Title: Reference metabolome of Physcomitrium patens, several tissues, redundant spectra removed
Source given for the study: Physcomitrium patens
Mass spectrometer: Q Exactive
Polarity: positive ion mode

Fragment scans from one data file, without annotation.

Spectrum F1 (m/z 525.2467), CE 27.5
MAJOR, >10%: 67.0549, 177.1768, 358.3535, 201.0259, 389.0483, 249.7482, 163.9440, 61.0364, 63.0431.

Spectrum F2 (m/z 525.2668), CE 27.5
MAJOR, >10%: 525.2668, 72.7499, 328.5609, 92.5396. MINOR, <10%: 67.4768, 53.1360.

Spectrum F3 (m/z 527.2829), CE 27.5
MAJOR, >10%: 527.2808, 425.8475, 340.5987, 325.4651, 107.7975, 73.3700, 94.6597, 95.2493, 60.2942.

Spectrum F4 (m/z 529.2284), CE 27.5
MAJOR, >10%: 85.0290, 263.1635, 145.1009, 514.0084, 391.7242, 476.8509, 247.1342, 281.1763, 327.9255, 193.7764, 238.8117, 57.0704, 52.9686, 61.9809.

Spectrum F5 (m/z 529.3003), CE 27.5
MAJOR, >10%: 293.2094, 67.0551, 356.9688, 241.7970, 55.0549, 285.3047, 93.0703, 133.1012, 367.2463, 172.9322, 105.0701, 275.1992, 113.0402, 119.0853.

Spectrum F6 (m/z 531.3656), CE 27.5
MAJOR, >10%: 531.3667. MINOR, <10%: 213.7959, 356.1164, 53.9663, 51.9715, 111.9760, 55.9473.

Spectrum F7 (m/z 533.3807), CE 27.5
MAJOR, >10%: 533.3813, 81.0704, 436.0680, 89.0601. MINOR, <10%: 196.0940, 95.0857, 57.0705, 110.0142.

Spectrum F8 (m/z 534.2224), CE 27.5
MAJOR, >10%: 197.0237, 238.0499, 184.0735, 130.0178, 174.0075, 414.1800, 171.0442, 192.0181, 56.9655, 215.0350, 257.0429, 86.0971, 258.0280, 299.0545.

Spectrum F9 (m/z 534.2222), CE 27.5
MAJOR, >10%: 207.0446, 414.1794, 274.0603, 181.0285, 297.0765, 158.0125, 180.0450, 197.0240, 184.0730, 134.0125, 116.0021, 199.0403, 157.0287, 86.0974.

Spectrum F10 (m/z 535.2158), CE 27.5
MAJOR, >10%: 289.0527, 535.2152. MINOR, <10%: 245.0629, 107.0863, 145.1011, 310.1661, 121.1015, 105.0703, 131.0858, 93.0705, 159.1169, 187.1479, 95.0863, 119.0197.

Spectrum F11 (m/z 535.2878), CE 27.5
MAJOR, >10%: 535.2874. MINOR, <10%: 439.9822, 355.3105, 465.4619, 385.8810, 447.8258, 241.9978, 240.1325, 96.1281.

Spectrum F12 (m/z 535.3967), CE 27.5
MAJOR, >10%: 535.3964, 81.0704, 169.8692. MINOR, <10%: 70.8963, 51.9243.

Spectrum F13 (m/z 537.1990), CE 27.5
MAJOR, >10%: 140.0020, 214.0394, 116.9863, 98.9761, 95.0862, 244.9973, 158.0133, 56.9656, 200.0227, 133.1012, 173.0135, 181.0287, 153.0610, 67.0552.

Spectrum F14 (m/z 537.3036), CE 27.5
MAJOR, >10%: 537.3026, 91.7168. MINOR, <10%: 93.0701, 108.6823, 166.9432, 117.7193, 193.7385, 197.6388, 118.2171, 50.8296, 53.2199, 55.3043.

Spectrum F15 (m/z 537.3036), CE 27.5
MAJOR, >10%: 537.3029. MINOR, <10%: 67.0549, 462.8181, 184.8273, 81.0702, 171.0821, 156.9765, 58.9203.

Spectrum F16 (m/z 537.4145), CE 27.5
MAJOR, >10%: 282.2794, 281.1743, 79.0548, 67.0549, 74.0970, 81.0705, 107.0859, 57.0708, 95.0863, 189.0446, 57.0341, 64.0930.

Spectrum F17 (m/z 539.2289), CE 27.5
MAJOR, >10%: 539.2293, 326.2378, 81.0711, 258.2500, 194.9445, 278.0110, 129.9649, 154.0952, 193.8791, 66.9327.

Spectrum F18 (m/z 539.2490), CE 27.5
MAJOR, >10%: 135.0800, 93.0706, 242.2191, 521.9103, 326.9029, 81.0709, 184.1083, 496.5026, 362.8488, 118.0787, 67.9031, 167.1063, 53.9860.

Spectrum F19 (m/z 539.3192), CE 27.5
MAJOR, >10%: 539.3188. MINOR, <10%: 81.0703, 57.0705, 471.0905, 95.0858, 211.8267, 329.0203, 83.8794, 83.0283, 67.0549, 71.0500, 58.8979.

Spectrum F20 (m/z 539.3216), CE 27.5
MAJOR, >10%: 285.2216, 487.9813, 500.0348, 93.0701, 195.2509, 95.0857, 86.0972, 390.8285.

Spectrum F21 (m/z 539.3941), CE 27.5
MAJOR, >10%: 81.0706, 95.0861, 539.3903, 67.0552, 57.0708, 71.0863, 145.1019, 93.0703, 163.1121, 83.0499, 283.1558, 91.0551, 181.1228, 79.0551.

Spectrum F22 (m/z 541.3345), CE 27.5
MAJOR, >10%: 541.3334. MINOR, <10%: 282.2076, 326.9846, 164.1356, 65.0632, 58.0252.

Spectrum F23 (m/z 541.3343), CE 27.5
MAJOR, >10%: 541.3348, 67.0549, 81.0705, 346.3899. MINOR, <10%: 262.2870, 463.0449, 199.9012, 67.0455.

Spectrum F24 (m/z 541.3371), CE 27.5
MAJOR, >10%: 93.0705, 105.0704, 95.0864, 91.0547, 67.0550, 119.0859, 81.0705, 69.0341, 117.0701, 143.0856, 200.0043, 341.1557, 112.9528, 79.0549.

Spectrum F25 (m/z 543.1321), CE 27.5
MAJOR, >10%: 543.1311. MINOR, <10%: 470.7209, 437.4666, 173.8809, 242.9141, 75.9163.

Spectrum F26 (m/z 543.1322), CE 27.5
MAJOR, >10%: 543.1315, 381.0794, 237.3004, 189.0332, 181.1888, 243.9847, 182.7887, 84.0445. MINOR, <10%: 53.9334.

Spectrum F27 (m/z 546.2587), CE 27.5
MAJOR, >10%: 181.0284, 200.0227, 199.0391, 158.0128, 223.0392, 56.9655, 176.0232, 222.0554, 241.0503, 157.0286, 283.0601, 180.0448, 116.0022, 242.0336.

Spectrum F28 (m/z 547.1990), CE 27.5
MAJOR, >10%: 547.1987, 289.0898, 375.1239, 127.0370, 138.0917. MINOR, <10%: 461.1651, 414.2178, 373.9528, 389.0681, 207.1349, 70.0659.

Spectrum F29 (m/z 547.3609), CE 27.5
MAJOR, >10%: 547.3604, 67.0549, 81.0704, 109.1023, 215.1439, 79.0547, 55.0177, 55.9458.

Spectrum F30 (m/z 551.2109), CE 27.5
MAJOR, >10%: 551.2103, 507.2198, 289.0519, 86.0970, 158.1906, 381.3588, 107.0671, 88.0942.

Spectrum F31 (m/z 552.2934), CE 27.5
MAJOR, >10%: 184.0736, 81.0703, 93.0703, 319.2267, 107.0859, 91.0547, 86.0971, 268.2529, 275.9671, 109.9100, 258.7963, 62.0607, 117.0702, 83.0497.

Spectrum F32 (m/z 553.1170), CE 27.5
MAJOR, >10%: 553.1165, 147.0441, 509.1263, 159.0264, 305.0618, 119.0494, 91.0546. MINOR, <10%: 391.0976, 467.1145, 169.0256, 215.0448, 283.8026, 355.9141, 55.0002.

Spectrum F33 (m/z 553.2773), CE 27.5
MAJOR, >10%: 553.2767, 373.0218, 440.0045, 401.8997, 86.0970.

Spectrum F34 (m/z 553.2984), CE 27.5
MAJOR, >10%: 553.2992, 361.7613, 484.0476, 448.4422, 124.0057.

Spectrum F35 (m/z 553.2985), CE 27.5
MAJOR, >10%: 553.2977, 217.8745, 461.1729, 217.1904, 67.0550.

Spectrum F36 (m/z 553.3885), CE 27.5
MAJOR, >10%: 67.0549, 131.0859, 81.0703, 129.0704, 553.3853, 79.0547, 133.1012, 91.0549, 246.2468, 105.0706, 171.1167, 517.1061, 143.0854.

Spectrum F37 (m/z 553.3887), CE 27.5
MAJOR, >10%: 553.3826, 105.0703, 93.0702, 67.0549, 81.0705, 79.0547, 91.0549, 131.0854, 107.0861, 499.9538, 443.3207, 284.3518, 119.0861, 95.0859.

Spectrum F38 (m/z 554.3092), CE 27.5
MAJOR, >10%: 95.0496, 62.0605, 238.2909, 395.2798, 204.0059, 67.0549, 81.0707, 94.1270, 53.9649, 54.9867.

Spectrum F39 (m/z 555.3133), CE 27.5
MAJOR, >10%: 555.3156, 222.1671, 129.9844, 96.8031, 160.5759, 82.8256.

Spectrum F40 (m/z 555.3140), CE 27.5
MAJOR, >10%: 555.3105, 550.1550, 389.7544, 270.0286, 177.8988, 170.9618, 166.9853.

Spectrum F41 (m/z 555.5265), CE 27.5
MAJOR, >10%: 282.2601, 555.5297, 114.0722, 57.0705. MINOR, <10%: 183.9555, 71.0865, 60.0260.

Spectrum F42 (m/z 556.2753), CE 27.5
MAJOR, >10%: 151.0753, 85.0291, 207.1366, 135.0804, 189.1266, 147.1165, 128.8254, 69.0342, 215.9754, 81.0706, 59.0393, 54.0484, 65.9681.

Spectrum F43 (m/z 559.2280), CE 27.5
MAJOR, >10%: 340.1175, 56.9656, 158.0123, 181.0286, 140.0022, 317.1021, 559.2260, 227.0342, 295.0968, 430.1866, 299.0912, 294.1134, 428.1303. MINOR, <10%: 199.0389.

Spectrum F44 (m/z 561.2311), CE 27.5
MAJOR, >10%: 561.2283, 517.2385, 86.0971, 475.2300, 313.1799, 253.0353, 385.8500, 105.9811. MINOR, <10%: 129.8818.

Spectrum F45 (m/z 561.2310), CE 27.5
MAJOR, >10%: 561.2297, 517.2410, 475.2281. MINOR, <10%: 313.1775, 70.0657, 97.0757.

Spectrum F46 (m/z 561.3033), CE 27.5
MAJOR, >10%: 561.3030. MINOR, <10%: 188.9562, 67.0549, 125.1480, 108.9717, 62.9260.

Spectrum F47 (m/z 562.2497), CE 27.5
MAJOR, >10%: 197.0807, 474.6692, 183.1133, 109.0283, 111.0661, 117.1369, 104.9761, 94.8948, 69.0405.

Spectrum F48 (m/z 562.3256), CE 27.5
MAJOR, >10%: 118.0321, 147.0471, 95.0163, 145.0678, 114.0736, 189.0940, 77.0059, 191.0733, 188.0740, 365.1991. MINOR, <10%: 121.0316, 165.0575, 144.0478, 89.0601.

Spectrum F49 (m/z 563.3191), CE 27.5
MAJOR, >10%: 563.3183. MINOR, <10%: 91.7170, 331.0123, 125.8889, 142.5208, 83.4848, 91.6644, 52.6460, 58.1951, 55.1499, 57.6415, 65.5061, 60.4843.

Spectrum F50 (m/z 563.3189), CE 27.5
MAJOR, >10%: 563.3166. MINOR, <10%: 184.0742, 91.0546, 373.2764, 81.0704, 346.7513, 545.3710, 394.3937, 268.2287, 210.1869, 55.0551.

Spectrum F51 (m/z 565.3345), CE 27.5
MAJOR, >10%: 565.3335. MINOR, <10%: 197.8183, 69.0704, 156.8257.

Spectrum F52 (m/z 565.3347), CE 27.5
MAJOR, >10%: 565.3339. MINOR, <10%: 449.3256, 67.0551, 453.0582.

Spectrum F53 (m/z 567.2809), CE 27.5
MAJOR, >10%: 567.2803, 95.0863, 282.2254, 337.8264, 124.0832, 105.0697.

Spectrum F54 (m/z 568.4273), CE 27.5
MAJOR, >10%: 105.0699, 96.9704, 121.1013, 293.0084, 332.3057, 145.0998, 81.0702, 232.0316, 91.0544, 216.8360, 69.0705, 60.0454, 72.9269.

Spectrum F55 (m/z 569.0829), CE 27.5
MAJOR, >10%: 465.0719, 365.0534, 407.0653, 56.9657, 140.0025, 406.0824, 98.9761, 116.9866, 448.0941, 262.0389, 285.0549, 158.0129, 70.0660, 239.0229.

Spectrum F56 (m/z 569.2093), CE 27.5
MAJOR, >10%: 147.0441, 70.0659, 119.0493, 175.1188, 569.2058, 91.0552, 116.0708. MINOR, <10%: 525.2093, 321.1552, 213.1236, 246.8808, 114.8492, 431.9717, 127.9315.

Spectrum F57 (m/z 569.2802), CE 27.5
MAJOR, >10%: 314.1957, 509.2601, 273.1694, 355.2221, 332.2064, 291.1803, 184.0460, 453.2316, 309.1908, 156.0508, 347.2066, 143.0191, 333.1902. MINOR, <10%: 233.9848.

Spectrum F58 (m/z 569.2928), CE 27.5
MAJOR, >10%: 569.2930. MINOR, <10%: 211.8265, 402.4903, 124.8461, 520.1973, 393.0749, 73.9977, 78.0525, 69.9601, 53.0044.

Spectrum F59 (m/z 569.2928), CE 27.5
MAJOR, >10%: 569.2926, 204.8637, 257.8708, 272.7916.

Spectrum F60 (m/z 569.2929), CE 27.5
MAJOR, >10%: 569.2919. MINOR, <10%: 353.9990, 128.9714, 141.1164, 113.0426, 58.9824.

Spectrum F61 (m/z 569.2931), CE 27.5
MAJOR, >10%: 569.2932, 507.4471. MINOR, <10%: 237.0033, 201.2388, 78.8963, 51.0286.

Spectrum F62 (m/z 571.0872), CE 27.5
MAJOR, >10%: 571.0867, 153.0182, 299.0538. MINOR, <10%: 393.0612, 419.0400, 137.0237, 363.0500, 335.0555, 351.0503, 323.0555, 271.0612, 286.0473, 437.0509, 67.0186.

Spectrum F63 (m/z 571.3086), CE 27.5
MAJOR, >10%: 571.3074, 415.3003, 127.9833, 154.9447, 250.3074, 222.8937, 57.9379, 113.8723.

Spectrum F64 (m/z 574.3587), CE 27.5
MAJOR, >10%: 364.8088, 91.0545, 513.7737, 119.0862, 67.0550, 145.1146, 108.9825, 105.0700, 70.0603, 92.0931, 65.0023, 74.9427, 70.1044.

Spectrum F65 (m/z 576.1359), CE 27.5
MAJOR, >10%: 234.0194. MINOR, <10%: 234.0419, 573.5575, 430.1052, 136.9408, 206.1365, 59.9149, 71.0392.

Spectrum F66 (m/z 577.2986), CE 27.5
MAJOR, >10%: 577.2964. MINOR, <10%: 300.1262, 412.2158, 84.0449, 122.0270, 533.3055, 142.0341, 369.1424, 107.0857, 67.0548, 180.1530, 558.3547, 127.0309, 81.0704.

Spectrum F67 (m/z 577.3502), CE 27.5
MAJOR, >10%: 577.3515, 461.6948, 81.0904, 228.0463, 70.9820, 117.0778, 282.8081.

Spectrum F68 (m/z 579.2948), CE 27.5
MAJOR, >10%: 579.2880, 353.2668, 81.0706, 520.1515, 333.6881, 483.6639, 333.7323, 194.1313, 174.9137, 216.7785, 197.1565, 67.0549, 69.0705, 61.0749.

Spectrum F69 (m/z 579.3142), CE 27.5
MAJOR, >10%: 579.3154, 506.2101, 146.0494, 54.0343.

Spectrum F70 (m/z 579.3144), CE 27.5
MAJOR, >10%: 579.3136, 304.3390. MINOR, <10%: 331.1002, 355.7880, 91.0549, 62.0054, 85.8912.

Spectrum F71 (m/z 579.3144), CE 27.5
MAJOR, >10%: 579.3106, 539.2718, 387.1623, 572.0838. MINOR, <10%: 81.0707, 115.8563, 63.9977.

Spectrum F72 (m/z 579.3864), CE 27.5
MAJOR, >10%: 579.3864, 465.4674, 313.2834, 348.2633, 342.0581, 139.9241, 60.9925, 90.9113, 108.0628.

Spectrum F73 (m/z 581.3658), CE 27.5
MAJOR, >10%: 581.3659. MINOR, <10%: 104.1074, 184.0734, 111.0421, 155.0680, 171.0619, 243.1196, 424.9643, 86.0973, 93.9457, 151.0673, 55.0551, 78.0869.

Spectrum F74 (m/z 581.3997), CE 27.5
MAJOR, >10%: 105.0708, 81.0708, 121.1018, 93.0706, 119.0860, 91.0550, 95.0863, 145.1024, 581.4040, 133.1017, 107.0858, 167.1079, 187.1483, 157.1014.

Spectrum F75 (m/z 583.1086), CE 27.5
MAJOR, >10%: 447.0683, 583.1087, 70.0658, 405.0581, 193.0491, 313.0445, 85.0291, 468.7810, 149.0957, 307.6953, 187.0389, 119.0848, 144.9373, 159.8915.

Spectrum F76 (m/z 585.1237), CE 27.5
MAJOR, >10%: 193.0496, 313.0337, 163.0382, 203.0340, 147.0439, 86.0968, 184.0732, 175.0392, 431.0735, 135.0440. MINOR, <10%: 124.9993, 297.0510, 247.0210, 296.8918.

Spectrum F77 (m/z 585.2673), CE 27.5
MAJOR, >10%: 585.2650, 266.3200, 111.0619, 333.3815, 230.2441, 543.4818, 251.7193, 180.7924, 81.0706, 286.9016, 210.9868, 50.0779, 66.9485.

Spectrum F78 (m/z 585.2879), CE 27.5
MAJOR, >10%: 585.2897, 573.5905, 291.0574, 406.4555, 63.9982.

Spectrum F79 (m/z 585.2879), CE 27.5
MAJOR, >10%: 585.2881. MINOR, <10%: 331.0996, 266.0540, 423.2339, 213.8174, 130.1188, 57.9363.

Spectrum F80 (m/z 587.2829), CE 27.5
MAJOR, >10%: 587.2842, 318.6867, 95.9483, 544.9968, 326.7125, 186.0101, 224.7541, 67.9181.

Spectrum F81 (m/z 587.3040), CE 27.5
MAJOR, >10%: 587.3033. MINOR, <10%: 456.6606, 160.8262, 61.9623.

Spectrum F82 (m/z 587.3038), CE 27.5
MAJOR, >10%: 587.3042, 584.0178. MINOR, <10%: 520.4144, 70.0047, 360.8231, 433.6724, 202.8441, 255.8335, 128.8768, 81.9517.

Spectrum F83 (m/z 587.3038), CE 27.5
MAJOR, >10%: 587.3027. MINOR, <10%: 552.5863, 325.1978, 219.2368, 383.1756, 308.2870, 235.2560, 116.1216.

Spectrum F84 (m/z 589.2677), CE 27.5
MAJOR, >10%: 420.1554, 557.2390, 394.1755, 389.1371, 390.1446. MINOR, <10%: 360.1344, 361.1408, 421.1572, 303.1353, 330.1241, 362.1473, 369.2298, 379.0690, 87.0698.

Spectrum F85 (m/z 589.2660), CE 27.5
MAJOR, >10%: 406.1767, 589.2679, 452.1808, 408.1917, 421.0526, 361.1420, 153.0190, 302.1284, 380.7201, 108.0814, 390.1797, 208.8329, 242.7380. MINOR, <10%: 82.8742.

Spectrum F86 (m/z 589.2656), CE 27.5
MAJOR, >10%: 406.1765, 303.1343, 71.9419, 84.0454, 69.0575, 80.0298.

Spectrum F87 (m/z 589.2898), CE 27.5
MAJOR, >10%: 56.9656, 98.9761, 334.2074, 529.2675, 140.0026, 472.3517, 200.0233, 490.3608, 383.1249, 86.0972, 119.0853, 81.0705, 91.0548, 193.0294.

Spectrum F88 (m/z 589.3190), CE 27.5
MAJOR, >10%: 589.3177, 421.0533, 437.0887, 153.0181. MINOR, <10%: 137.0242, 550.8596, 84.0455, 395.0784, 355.2727, 204.8227, 487.3745, 152.0275, 141.8393, 142.0543.

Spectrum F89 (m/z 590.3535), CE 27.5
MAJOR, >10%: 91.0546, 119.0861, 117.0704, 79.0552, 131.0850, 522.9081, 147.0801, 105.0705, 469.4706, 93.0705, 240.7352, 51.9270.

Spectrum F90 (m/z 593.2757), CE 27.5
MAJOR, >10%: 593.2744, 533.2493, 431.1856, 460.2228. MINOR, <10%: 554.5588, 475.2823, 522.4363, 126.1541, 382.2741, 116.1266.

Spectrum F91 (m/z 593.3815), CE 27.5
MAJOR, >10%: 593.3799, 349.8741, 109.1022, 329.2524, 67.0549, 112.0979, 289.7619, 91.0544, 66.9805, 199.1782, 93.0698, 82.9988, 53.0396, 55.0549.
